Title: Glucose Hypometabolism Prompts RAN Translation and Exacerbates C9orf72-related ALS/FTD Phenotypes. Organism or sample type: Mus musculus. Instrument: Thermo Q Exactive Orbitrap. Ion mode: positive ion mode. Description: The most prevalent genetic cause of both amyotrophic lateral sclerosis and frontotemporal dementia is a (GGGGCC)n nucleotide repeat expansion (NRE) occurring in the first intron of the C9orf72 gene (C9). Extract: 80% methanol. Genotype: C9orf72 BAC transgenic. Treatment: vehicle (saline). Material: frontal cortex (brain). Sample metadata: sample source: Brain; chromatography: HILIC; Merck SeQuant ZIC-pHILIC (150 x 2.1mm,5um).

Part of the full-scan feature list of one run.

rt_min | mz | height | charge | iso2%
8.16 | 194.047 | 3.3e4 | - | -
8.16 | 214.038 | 2.9e4 | - | -
8.16 | 213.159 | 2.7e4 | - | -
8.16 | 164.070 | 2.5e4 | - | -
8.16 | 153.053 | 2.4e4 | - | -
8.16 | 285.094 | 2.4e4 | - | -
8.16 | 228.086 | 2.4e4 | - | -
8.16 | 200.026 | 2.4e4 | - | -
8.16 | 98.060 | 2.1e4 | - | -
8.16 | 312.121 | 2.0e4 | - | -
8.16 | 201.060 | 2.0e4 | - | -
8.18 | 217.154 | 1.8e5 | - | -
8.18 | 328.061 | 7.3e4 | - | -
8.18 | 399.161 | 5.5e4 | - | -
8.18 | 188.053 | 4.3e4 | - | -
8.18 | 121.087 | 4.2e4 | - | -
8.18 | 127.061 | 2.7e4 | - | -
8.18 | 242.036 | 2.7e4 | - | -
8.18 | 224.087 | 2.5e4 | - | -
8.18 | 235.080 | 2.5e4 | - | -
8.18 | 182.025 | 2.3e4 | - | -
8.18 | 253.179 | 2.1e4 | - | -
8.18 | 423.092 | 2.1e4 | - | -
8.18 | 758.218 | 1.9e4 | - | -
8.20 | 88.075 | 2.9e5 | - | -
8.20 | 160.034 | 1.3e5 | - | -
8.20 | 255.064 | 1.0e5 | - | -
8.20 | 204.994 | 9.8e4 | - | -
8.20 | 158.092 | 8.9e4 | - | -
8.20 | 277.046 | 4.6e4 | - | -
8.20 | 207.158 | 3.3e4 | - | -
8.20 | 318.022 | 2.5e4 | - | -
8.20 | 187.180 | 2.3e4 | - | -
8.20 | 142.049 | 2.1e4 | - | -
8.20 | 232.168 | 1.9e4 | - | -
8.22 | 182.084 | 1.0e5 | - | -
8.22 | 342.151 | 5.6e4 | - | -
8.22 | 242.149 | 4.9e4 | - | -
8.22 | 226.090 | 4.1e4 | - | -
8.22 | 334.159 | 3.3e4 | - | -
8.22 | 104.078 | 3.1e4 | - | -
8.22 | 176.139 | 2.8e4 | - | -
8.22 | 261.068 | 2.8e4 | - | -
8.22 | 191.163 | 2.5e4 | - | -
8.22 | 99.091 | 2.0e4 | - | -
8.22 | 153.077 | 1.8e4 | - | -
8.24 | 104.134 | 6.4e4 | - | -
8.24 | 134.081 | 3.1e4 | - | -
8.24 | 171.089 | 2.4e4 | - | -
8.24 | 611.181 | 2.4e4 | - | -
8.26 | 164.091 | 7.0e4 | - | -
8.26 | 207.077 | 5.2e4 | - | -
8.26 | 125.090 | 3.9e4 | - | -
8.26 | 104.075 | 3.3e4 | - | -
8.28 | 149.117 | 6.9e4 | - | -
8.28 | 104.134 | 4.8e4 | - | -
8.28 | 104.084 | 4.5e4 | - | -
8.28 | 263.060 | 3.8e4 | - | -
8.28 | 226.047 | 3.3e4 | - | -
8.28 | 104.087 | 2.9e4 | - | -
8.28 | 104.092 | 2.7e4 | - | -
8.28 | 538.160 | 2.1e4 | - | -
8.30 | 104.100 | 1.3e5 | - | -
8.30 | 304.006 | 3.5e4 | - | -
8.30 | 227.069 | 3.2e4 | - | -
8.30 | 226.072 | 2.8e4 | - | -
8.30 | 87.044 | 2.7e4 | - | -
8.30 | 104.125 | 2.6e4 | - | -
8.30 | 233.174 | 2.5e4 | - | -
8.30 | 244.931 | 2.4e4 | - | -
8.30 | 184.060 | 2.2e4 | - | -
8.32 | 241.078 | 2.6e5 | 1 | -
8.32 | 167.048 | 1.4e5 | - | -
8.32 | 688.153 | 1.2e5 | 1 | -
8.32 | 180.044 | 7.5e4 | - | -
8.32 | 161.091 | 4.8e4 | - | -
8.32 | 159.099 | 2.7e4 | - | -
8.32 | 257.052 | 2.6e4 | - | -
8.32 | 132.055 | 2.5e4 | - | -
8.32 | 183.024 | 2.2e4 | - | -
8.34 | 324.127 | 6.4e4 | - | -
8.34 | 220.970 | 2.3e4 | - | -
8.34 | 101.096 | 2.2e4 | - | -
8.34 | 197.980 | 2.1e4 | - | -
8.36 | 147.117 | 2.2e5 | - | -
8.36 | 106.113 | 1.6e5 | - | -
8.36 | 139.017 | 8.7e4 | - | -
8.36 | 109.076 | 6.1e4 | - | -
8.36 | 347.154 | 2.4e4 | - | -
8.38 | 200.022 | 2.0e5 | 1 | -
8.38 | 182.031 | 1.5e5 | - | -
8.38 | 104.099 | 9.3e4 | - | -
8.38 | 346.109 | 5.3e4 | - | -
8.38 | 184.045 | 4.4e4 | - | -
8.38 | 274.091 | 4.2e4 | - | -
8.38 | 97.039 | 3.1e4 | - | -
8.38 | 119.060 | 3.0e4 | - | -
8.38 | 292.101 | 2.9e4 | - | -
8.38 | 180.978 | 2.8e4 | - | -
8.38 | 122.547 | 2.6e4 | - | -
8.38 | 163.139 | 2.4e4 | - | -
8.38 | 212.978 | 2.4e4 | - | -
8.38 | 115.063 | 2.3e4 | - | -
8.38 | 294.092 | 2.3e4 | - | -
8.38 | 392.286 | 2.1e4 | - | -
8.40 | 104.992 | 9.1e4 | - | -
8.40 | 175.022 | 8.0e4 | - | -
8.40 | 197.004 | 7.7e4 | - | -
8.40 | 215.063 | 7.1e4 | - | -
8.40 | 359.102 | 6.4e4 | - | -
8.40 | 269.043 | 5.6e4 | - | -
8.40 | 179.048 | 5.1e4 | - | -
8.40 | 291.025 | 3.9e4 | - | -
8.40 | 310.069 | 3.2e4 | - | -
8.40 | 369.136 | 3.0e4 | - | -
8.40 | 214.005 | 2.6e4 | - | -
8.40 | 256.016 | 2.5e4 | - | -
8.40 | 354.283 | 2.0e4 | - | -
8.42 | 174.013 | 9.5e4 | - | -
8.42 | 163.053 | 6.8e4 | - | -
8.42 | 191.102 | 5.9e4 | - | -
8.42 | 104.122 | 4.5e4 | - | -
8.42 | 325.036 | 4.5e4 | - | -
8.42 | 104.135 | 4.4e4 | - | -
8.42 | 215.039 | 4.1e4 | - | -
8.42 | 393.296 | 3.9e4 | - | -
8.42 | 216.048 | 3.4e4 | - | -
8.42 | 218.986 | 2.2e4 | - | -
8.42 | 348.027 | 2.0e4 | - | -
8.42 | 218.033 | 2.0e4 | - | -
8.42 | 179.127 | 1.9e4 | - | -
8.44 | 141.065 | 1.8e5 | 1 | -
8.44 | 304.174 | 3.5e4 | - | -
8.44 | 344.983 | 2.5e4 | - | -
8.46 | 140.001 | 1.7e5 | - | -
8.46 | 310.175 | 1.3e5 | - | -
8.46 | 369.211 | 8.6e4 | - | -
8.46 | 247.078 | 8.1e4 | - | -
8.46 | 208.074 | 7.8e4 | - | -
8.46 | 227.113 | 6.6e4 | - | -
8.46 | 206.027 | 6.5e4 | - | -
8.46 | 106.045 | 5.1e4 | - | -
8.46 | 169.096 | 4.2e4 | - | -
8.46 | 195.995 | 2.9e4 | - | -
8.46 | 223.052 | 1.9e4 | - | -
8.48 | 175.107 | 2.3e5 | - | -
8.48 | 189.123 | 1.8e5 | - | -
8.48 | 96.044 | 7.1e4 | - | -
8.48 | 156.076 | 6.8e4 | - | -
8.48 | 185.114 | 6.7e4 | - | -
8.48 | 152.081 | 3.4e4 | - | -
8.50 | 103.039 | 6.6e4 | - | -
8.52 | 161.130 | 8.9e4 | - | -
8.54 | 184.093 | 1.1e5 | - | -
8.54 | 144.065 | 1.1e5 | - | -
8.54 | 179.063 | 5.9e4 | - | -
8.54 | 208.132 | 2.7e4 | - | -
8.56 | 212.127 | 2.3e5 | - | -
8.58 | 135.055 | 4.7e4 | - | -
8.62 | 265.211 | 2.5e5 | - | -
8.62 | 207.206 | 2.2e5 | - | -
8.62 | 139.017 | 7.9e4 | - | -
8.62 | 107.966 | 6.1e4 | - | -
8.64 | 148.993 | 4.2e4 | - | -
8.66 | 104.114 | 2.5e5 | - | -
8.69 | 124.075 | 2.2e5 | - | -
8.71 | 74.060 | 1.4e5 | - | -
8.71 | 184.045 | 4.3e4 | - | -
8.73 | 144.101 | 2.4e5 | - | -
8.73 | 144.047 | 7.1e4 | - | -
8.73 | 146.111 | 6.0e4 | - | -
8.73 | 139.086 | 5.7e4 | - | -
8.73 | 167.012 | 3.7e4 | - | -
8.73 | 214.144 | 2.7e4 | - | -
8.73 | 316.079 | 2.7e4 | - | -
8.75 | 217.154 | 2.0e5 | 1 | -
8.75 | 123.044 | 1.5e5 | - | -
8.75 | 122.071 | 1.2e5 | - | -
8.75 | 119.049 | 8.8e4 | - | -
8.75 | 223.107 | 8.2e4 | - | -
8.75 | 147.043 | 8.0e4 | - | -
8.75 | 124.112 | 4.4e4 | - | -
8.75 | 343.056 | 4.3e4 | - | -
8.75 | 302.030 | 3.9e4 | - | -
8.75 | 137.065 | 3.2e4 | - | -
8.75 | 384.032 | 2.9e4 | - | -
8.75 | 111.091 | 2.7e4 | - | -
8.75 | 121.075 | 2.5e4 | - | -
8.75 | 321.074 | 2.4e4 | - | -
8.75 | 296.134 | 2.3e4 | - | -
8.75 | 198.127 | 2.3e4 | - | -
8.77 | 226.044 | 1.8e5 | - | -
8.77 | 225.071 | 1.7e5 | 1 | -
8.77 | 145.133 | 7.1e4 | - | -
8.77 | 118.065 | 5.8e4 | - | -
8.77 | 164.070 | 3.7e4 | - | -
8.77 | 308.046 | 3.6e4 | - | -
8.77 | 260.043 | 3.1e4 | - | -
8.77 | 327.079 | 3.1e4 | - | -
8.77 | 97.039 | 3.0e4 | - | -
